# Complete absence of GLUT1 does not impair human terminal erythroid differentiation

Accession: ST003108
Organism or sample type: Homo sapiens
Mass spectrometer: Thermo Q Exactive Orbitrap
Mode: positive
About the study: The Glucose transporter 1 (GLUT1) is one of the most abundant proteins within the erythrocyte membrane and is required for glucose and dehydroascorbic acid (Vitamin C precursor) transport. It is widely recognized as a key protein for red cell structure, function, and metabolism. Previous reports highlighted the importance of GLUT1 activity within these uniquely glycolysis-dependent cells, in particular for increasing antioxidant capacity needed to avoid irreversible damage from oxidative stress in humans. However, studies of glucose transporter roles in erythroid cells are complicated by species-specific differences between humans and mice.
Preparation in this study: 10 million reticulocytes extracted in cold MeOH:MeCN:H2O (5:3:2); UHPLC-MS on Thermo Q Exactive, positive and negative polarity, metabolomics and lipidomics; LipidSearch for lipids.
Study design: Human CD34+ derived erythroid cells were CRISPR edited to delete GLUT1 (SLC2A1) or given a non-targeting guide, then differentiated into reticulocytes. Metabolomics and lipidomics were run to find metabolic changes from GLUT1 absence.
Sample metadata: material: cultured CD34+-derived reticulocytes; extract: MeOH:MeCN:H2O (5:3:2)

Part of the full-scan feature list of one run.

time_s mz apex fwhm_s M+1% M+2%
164 223.988 8.2e4 46 - -
164 610.183 2.2e4 15 - -
164 767.575 1.1e4 33 - -
164 340.357 8.1e3 3 - -
164 508.188 6.1e3 7 - -
164 429.373 5.7e3 4 - -
164 132.077 4.4e3 5 - -
165 718.537 9.7e4 33 - -
165 116.144 2.4e4 20 - -
165 755.574 1.9e4 36 - -
165 821.526 1.2e4 27 41 -
165 354.336 1.0e4 3 - -
165 904.474 8.6e3 21 - -
165 241.203 8.1e3 10 - -
165 747.570 6.9e3 12 - -
165 801.554 6.2e3 13 - -
165 282.221 5.8e3 2 - -
165 731.576 5.1e3 4 - -
165 797.619 5.1e3 3 - -
165 214.253 4.8e3 8 - -
165 464.313 3.6e4 5 24 -
165 222.112 1.3e4 50 - -
165 398.842 7.8e3 9 - -
165 748.617 7.7e3 11 - -
165 486.295 6.7e3 3 - -
166 548.334 1.1e4 4 - -
166 431.351 7.2e3 3 - -
166 99.014 7.1e3 6 - -
166 227.125 6.9e3 5 - -
166 837.681 4.9e3 5 - -
166 123.079 2.0e5 3 - -
166 762.503 1.8e5 16 45 -
166 82.053 1.4e5 3 - -
166 837.611 6.3e3 9 - -
167 461.323 1.7e4 3 - -
167 407.352 1.6e4 3 - -
168 224.988 9.2e3 26 - -
168 821.621 8.6e3 19 - -
168 819.602 6.7e3 8 - -
168 343.131 4.5e3 4 - -
168 784.486 3.3e4 15 - -
168 792.550 2.5e4 29 80 -
168 270.279 1.6e4 2 - -
168 599.502 7.6e3 5 - -
169 647.511 5.4e3 6 - -
169 858.583 7.4e3 19 - -
170 496.420 7.1e4 4 31 -
170 538.519 5.8e4 8 34 -
170 540.446 4.5e4 5 42 -
170 501.375 4.2e4 5 29 -
170 622.443 1.6e4 13 33 -
170 802.595 7.9e3 9 - -
170 560.501 4.1e4 8 45 -
170 110.522 2.1e4 7 - -
170 520.508 2.0e4 8 40 -
170 480.425 1.7e4 4 - -
170 397.724 1.5e4 20 59 -
170 785.488 1.3e4 17 - -
170 800.580 8.1e3 12 - -
170 239.149 6.9e3 3 - -
170 731.575 6.8e3 3 - -
170 148.097 6.3e3 4 - -
170 257.168 6.2e3 10 - -
170 414.269 5.8e3 9 - -
171 457.349 1.2e5 5 28 -
171 413.323 1.1e5 5 28 -
171 408.368 1.0e5 5 29 -
171 452.394 8.0e4 5 26 -
171 789.523 5.1e4 17 - -
171 436.399 4.1e4 5 33 -
171 391.341 3.1e4 5 - -
171 521.342 2.2e4 6 - -
171 810.500 2.1e4 17 48 -
171 184.985 9.6e3 35 - -
171 778.477 9.5e3 16 - -
171 524.451 9.4e3 6 - -
171 289.177 7.7e3 27 - -
171 546.405 7.5e3 3 - -
171 76.040 3.2e4 5 - -
171 672.524 2.2e4 2 - -
171 115.050 2.1e4 16 - -
171 195.123 2.0e4 5 - -
171 542.321 1.5e4 7 - -
171 100.051 1.4e4 31 - -
171 101.035 1.2e4 16 - -
171 153.077 1.2e4 101 - -
171 106.040 9.2e3 6 - -
171 73.072 8.8e3 4 - -
171 142.061 8.0e3 3 - -
171 156.077 7.5e3 6 - -
172 369.297 1.2e5 5 24 -
172 364.341 4.6e4 5 - -
172 392.373 3.3e4 5 31 -
172 347.315 1.8e4 5 - -
172 354.336 1.7e4 2 - -
172 376.318 1.5e4 2 - -
172 78.000 6.8e3 6 - -
173 325.271 5.4e4 5 27 -
173 89.507 4.7e4 21 - -
173 628.498 3.3e4 2 - -
173 348.347 1.5e4 4 - -
173 633.454 1.2e4 3 - -
173 107.071 1.1e4 4 - -
173 788.519 1.1e5 17 - -
173 520.339 6.8e4 6 - -
173 418.747 1.1e4 30 - -
173 117.139 7.9e3 23 - -
173 171.099 5.3e3 12 - -
174 74.061 5.1e4 34 - -
174 584.472 3.9e4 3 31 -
174 110.522 2.3e4 2 - -
174 589.428 2.0e4 3 - -
174 142.097 1.1e4 19 - -
174 98.048 1.0e4 6 - -
174 74.048 1.0e4 19 - -
174 114.067 1.0e4 31 - -
174 410.732 9.4e3 8 - -
174 130.533 9.3e3 12 - -
174 774.634 8.2e3 28 - -
174 139.050 7.9e3 3 - -
174 79.042 7.0e3 6 - -
174 165.991 6.4e3 10 - -
174 545.402 2.0e4 3 - -
174 130.086 7.7e3 21 - -
175 159.969 8.4e3 22 - -
175 468.389 8.0e3 24 - -
175 512.415 6.4e3 6 - -
175 836.667 5.8e3 6 - -
175 725.528 1.8e4 33 - -
175 367.335 1.0e4 8 - -
175 257.136 7.9e3 4 - -
175 207.017 7.2e3 19 - -
175 801.554 6.5e3 7 - -
176 431.384 6.2e4 3 - -
176 154.990 4.3e4 40 - -
176 205.017 2.6e4 31 - -
176 110.522 2.4e4 5 - -
176 198.185 2.0e4 2 - -
176 208.169 1.7e4 2 - -
176 118.065 8.4e3 17 - -
176 137.107 7.6e3 19 - -
176 98.985 6.2e3 6 - -
176 228.196 1.2e5 3 - -
176 408.308 9.1e4 3 22 -
176 226.180 7.5e4 3 - -
176 244.190 6.7e4 3 - -
176 113.964 3.7e4 33 - -
176 209.153 3.4e4 3 - -
176 250.177 2.5e4 2 - -
176 193.159 1.5e4 3 - -
176 170.154 8.2e3 54 - -
176 128.107 7.8e3 20 - -
177 383.330 1.3e5 6 31 -
177 154.097 2.1e4 17 - -
177 117.066 1.7e4 10 - -
177 139.123 9.7e3 19 - -
177 178.109 9.1e3 15 - -
177 90.508 8.9e3 29 - -
177 129.102 8.7e3 19 - -
177 99.014 7.5e3 13 - -
177 381.329 7.4e3 29 - -
177 116.082 5.7e3 4 - -
177 98.072 1.0e5 17 - -
177 98.513 9.6e4 34 - -
177 71.061 4.3e4 17 - -
177 112.051 2.4e4 14 - -
177 84.056 2.0e4 16 - -
177 315.167 9.3e3 19 - -
177 102.075 9.1e3 34 - -
177 70.049 7.2e3 17 - -
177 157.083 7.2e3 37 - -
177 144.102 6.6e3 29 - -
178 130.098 8.1e3 10 - -
178 559.131 7.5e3 7 - -
178 257.168 6.6e3 5 - -
178 816.586 7.3e4 3 54 -
178 790.567 5.4e4 3 38 -
178 724.526 4.6e4 25 - -
178 812.542 3.4e4 3 - -
178 838.555 2.5e4 3 57 -
178 794.528 2.1e4 3 - -
178 497.278 1.6e4 5 - -
178 520.356 1.4e4 5 - -
178 334.310 1.1e4 4 - -
178 802.535 1.1e4 6 - -
178 190.109 8.6e3 28 - -
178 778.534 8.3e3 4 - -
178 267.156 7.2e3 4 - -
178 473.344 7.1e3 8 - -
178 424.363 7.0e3 7 - -
179 685.435 1.1e5 13 51 10
179 628.194 6.5e3 3 - -
179 145.979 6.5e3 35 - -
179 111.092 2.0e5 17 7 3
179 97.077 1.1e5 17 - -
179 128.118 7.8e4 8 - -
179 137.082 6.5e4 17 - -
179 109.076 5.9e4 30 - -
179 113.108 5.2e4 19 - -
179 134.071 2.9e4 15 - -
